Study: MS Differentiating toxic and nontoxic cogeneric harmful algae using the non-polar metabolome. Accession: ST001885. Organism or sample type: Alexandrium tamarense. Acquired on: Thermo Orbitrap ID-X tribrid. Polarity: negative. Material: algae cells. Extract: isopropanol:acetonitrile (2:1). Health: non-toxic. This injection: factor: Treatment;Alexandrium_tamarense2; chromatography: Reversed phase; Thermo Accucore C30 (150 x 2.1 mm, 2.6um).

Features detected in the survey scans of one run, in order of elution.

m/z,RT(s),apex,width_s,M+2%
649.468,199,1.6e5,3,-
594.518,199,1.3e5,3,-
790.548,199,1.2e5,4,-
934.627,199,1.1e5,4,-
679.479,199,1.0e5,3,-
1003.564,199,6.6e5,3,-
694.437,199,4.4e5,4,-
779.487,199,4.2e5,4,-
841.511,199,4.1e5,3,-
985.519,199,3.2e5,6,26
760.558,199,2.6e5,5,-
581.515,199,2.2e5,7,-
579.499,199,2.1e5,6,-
493.427,199,1.7e5,5,-
634.505,199,1.5e5,3,-
706.511,199,1.4e5,4,-
684.484,199,1.2e5,4,-
495.443,199,1.0e5,6,-
641.398,199,1.0e5,3,-
607.530,200,2.2e5,7,-
293.176,200,1.9e5,12,-
729.471,200,1.8e5,4,-
453.395,200,1.8e5,6,-
692.482,200,1.5e5,10,-
664.516,200,1.4e5,4,-
853.580,200,1.3e5,4,-
741.471,200,1.3e5,5,-
723.484,200,1.2e5,3,-
563.504,200,1.2e5,12,-
755.468,200,1.0e5,8,-
671.510,200,9.6e4,4,-
815.499,200,5.0e5,4,-
789.495,200,4.5e5,5,-
1001.514,200,2.5e5,7,34
669.485,200,2.2e5,5,-
748.498,200,2.1e5,3,-
670.482,200,1.6e5,4,-
763.421,200,1.6e5,4,-
765.404,200,1.5e5,4,-
682.526,200,1.4e5,5,-
